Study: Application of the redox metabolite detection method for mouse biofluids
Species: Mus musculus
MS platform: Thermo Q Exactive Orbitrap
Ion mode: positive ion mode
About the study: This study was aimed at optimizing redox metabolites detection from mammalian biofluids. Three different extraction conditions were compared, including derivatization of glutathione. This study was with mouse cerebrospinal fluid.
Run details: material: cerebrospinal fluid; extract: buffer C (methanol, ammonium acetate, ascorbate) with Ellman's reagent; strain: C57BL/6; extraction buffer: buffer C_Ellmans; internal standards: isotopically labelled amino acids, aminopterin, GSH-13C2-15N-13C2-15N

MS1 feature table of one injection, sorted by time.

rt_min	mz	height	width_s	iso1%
19.72	930.728	3.1e4	8	-
19.72	168.938	3.0e4	29	-
19.72	887.265	2.9e4	26	-
19.72	624.329	2.4e4	15	-
19.72	83.060	2.2e4	39	-
19.72	84.964	2.2e4	6	-
19.74	212.935	9.3e4	32	-
19.74	519.839	8.8e4	42	-
19.74	806.728	4.6e4	30	-
19.74	378.904	4.2e4	56	-
19.74	448.849	4.0e4	41	-
19.74	554.813	3.5e4	42	-
19.74	497.854	3.2e4	20	-
19.74	132.102	3.1e4	21	-
19.74	528.854	2.7e4	15	-
19.74	106.086	2.6e4	20	-
19.77	791.792	9.7e4	48	-
19.77	623.828	9.1e4	39	-
19.77	696.819	8.3e4	42	-
19.77	447.849	7.5e4	39	-
19.77	435.854	6.3e4	42	-
19.77	393.863	4.8e4	29	-
19.77	215.125	4.5e4	35	-
19.77	139.050	3.5e4	24	-
19.77	753.744	3.3e4	48	-
19.77	128.937	2.7e4	29	-
19.77	120.089	2.6e4	12	-
19.77	226.180	2.5e4	9	-
19.77	186.185	2.5e4	26	-
19.77	332.005	2.4e4	192	-
19.77	226.097	2.2e4	68	-
19.77	741.284	2.0e4	11	-
19.79	665.819	1.0e5	48	-
19.79	687.801	9.4e4	44	-
19.79	539.846	6.5e4	39	-
19.79	217.104	5.9e4	51	-
19.79	731.754	5.0e4	20	-
19.79	700.765	4.9e4	51	-
19.79	822.740	4.9e4	42	-
19.79	859.709	4.4e4	38	-
19.79	464.856	4.0e4	29	-
19.79	519.821	3.7e4	8	-
19.79	256.058	3.1e4	48	-
19.79	593.830	2.7e4	20	-
19.79	115.075	2.5e4	20	-
19.79	84.044	2.3e4	17	-
19.82	466.841	1.0e5	50	-
19.82	813.774	9.9e4	47	-
19.82	751.773	7.4e4	42	-
19.82	815.746	7.3e4	42	-
19.82	954.683	6.3e4	45	-
19.82	837.727	6.3e4	36	-
19.82	899.726	3.7e4	48	-
19.82	679.770	2.8e4	9	-
19.82	615.310	2.7e4	26	-
19.82	941.717	2.5e4	30	-
19.82	141.066	2.5e4	32	-
19.82	772.282	2.4e4	9	-
19.82	730.293	2.1e4	15	-
19.84	771.783	9.4e4	45	-
19.84	793.765	7.8e4	48	-
19.84	897.756	6.9e4	41	-
19.84	853.791	4.7e4	42	-
19.84	79.021	3.1e4	53	-
19.84	542.320	2.8e4	48	-
19.84	699.293	2.1e4	9	-
19.84	719.302	1.9e4	12	-
19.87	906.775	1.0e5	45	-
19.87	802.783	8.3e4	48	-
19.87	824.766	6.3e4	45	-
19.87	888.738	6.3e4	30	-
19.87	835.756	6.1e4	45	-
19.87	601.846	4.3e4	39	-
19.87	131.107	1.9e4	62	-
19.90	685.201	2.0e4	18	-
19.92	803.283	2.8e4	20	-
19.92	183.138	1.9e4	9	-
19.95	690.761	3.5e4	18	-
19.95	145.170	2.6e4	15	-
19.95	188.129	2.0e4	53	-
19.97	604.794	3.0e4	6	-
19.97	921.709	2.3e4	14	-
20.00	551.812	6.1e4	20	-
20.00	280.162	2.3e4	9	-
20.00	774.743	2.2e4	6	-
20.02	531.815	6.0e4	23	-
20.02	584.797	5.1e4	20	-
20.02	590.806	3.1e4	66	-
20.02	240.096	2.7e4	20	-
20.02	136.076	2.3e4	35	-
20.02	464.843	2.3e4	17	-
20.02	752.760	2.1e4	11	-
20.02	166.097	2.0e4	15	-
20.05	100.039	2.1e4	14	-
20.07	405.299	2.3e4	17	-
20.10	570.807	2.7e4	14	-
20.10	348.877	1.7e4	12	-
20.10	142.005	1.7e4	18	-
20.12	484.895	8.9e4	74	-
20.12	568.783	7.0e4	15	-
20.12	652.757	4.9e4	21	-
20.12	608.776	3.4e4	11	-
20.12	358.879	3.4e4	21	-
20.12	478.837	3.1e4	12	-
20.12	549.803	3.1e4	14	-
20.12	692.746	2.8e4	17	-
20.12	736.745	2.7e4	12	-
20.12	676.769	2.6e4	15	-
20.12	714.765	2.4e4	12	-
20.12	137.025	1.8e4	18	-
20.12	140.107	1.8e4	9	-
20.12	129.066	1.7e4	27	-
20.15	462.819	9.9e4	18	-
20.15	674.746	4.1e4	14	-
20.15	480.820	3.2e4	21	-
20.15	403.232	3.0e4	65	-
20.15	758.721	2.9e4	8	-
20.15	306.902	2.8e4	21	-
20.15	346.894	2.8e4	18	-
20.15	197.117	2.1e4	18	-
20.15	608.801	1.9e4	9	-
20.15	412.866	1.9e4	8	-
20.17	139.050	3.7e4	15	-
20.17	418.855	3.4e4	17	-
20.17	398.872	3.2e4	21	-
20.20	502.812	6.5e4	15	-
20.20	586.784	4.0e4	30	-
20.20	454.842	3.2e4	23	-
20.20	436.840	2.2e4	11	-
20.22	224.912	3.8e4	38	-
20.22	330.876	2.9e4	15	-
20.22	440.837	2.7e4	20	-
20.22	252.889	2.6e4	26	-
20.22	292.882	2.4e4	12	-
20.22	496.793	2.1e4	15	-
20.22	502.838	1.8e4	6	-
20.22	203.955	1.7e4	8	-
20.25	478.793	3.9e4	18	-
20.25	562.766	2.6e4	14	-
20.25	322.878	2.5e4	39	-
20.25	518.786	2.3e4	18	-
20.25	494.813	1.7e4	6	-
20.25	182.024	1.7e4	12	-
20.27	372.829	6.4e4	30	-
20.27	196.938	4.4e4	35	-
20.27	268.902	3.0e4	24	-
20.30	390.830	2.7e4	20	-
20.30	240.930	2.4e4	23	-
20.30	200.172	2.1e4	26	-
20.30	125.038	2.1e4	9	-
20.30	456.811	1.7e4	38	-
20.30	500.868	1.7e4	26	-
20.32	350.847	2.6e4	39	-
20.32	302.902	2.3e4	14	-
20.32	139.086	2.1e4	21	-
20.32	404.824	1.7e4	30	-
20.32	133.101	1.6e4	20	-
20.35	127.050	1.9e4	51	-
20.35	143.081	1.8e4	20	-
20.35	308.856	1.6e4	14	-
20.37	332.162	1.0e5	42	27
20.37	412.821	5.6e4	23	-
20.37	183.168	2.9e4	29	-
20.37	430.822	2.8e4	35	-
20.37	258.888	2.4e4	35	-
20.37	126.128	2.2e4	44	-
20.37	129.139	1.8e4	33	-
20.37	686.199	1.6e4	32	-
20.40	306.857	1.0e5	35	-
20.40	494.767	2.2e4	24	-
20.40	75.093	2.1e4	14	-
20.40	317.149	1.9e4	14	-
20.40	200.128	1.6e4	12	-
20.42	300.841	4.0e4	26	-
20.42	388.803	3.2e4	29	-
20.42	112.039	2.0e4	18	-
20.45	446.796	2.1e4	21	-
20.45	354.826	1.9e4	21	-
20.47	573.220	3.4e4	15	-
20.47	212.164	2.7e4	26	-
20.47	210.112	2.2e4	18	-
20.47	117.139	2.0e4	15	-
20.47	163.029	1.7e4	26	-
20.50	232.040	2.7e4	33	-
20.50	355.105	2.4e4	42	-
20.52	200.894	9.8e4	32	-
20.52	316.869	2.7e4	30	-
20.52	366.821	1.8e4	14	-
20.52	420.798	1.8e4	18	-
20.52	151.075	1.7e4	30	-
20.52	133.065	1.6e4	32	-
20.55	338.852	3.1e4	41	-
20.57	162.899	9.7e4	26	-
20.57	94.930	6.6e4	21	-
20.57	322.831	6.1e4	24	-
20.57	234.922	5.3e4	33	-
20.57	139.018	5.2e4	39	-
20.57	156.945	4.3e4	36	-
20.57	234.869	4.1e4	26	-
20.57	428.795	2.9e4	32	-
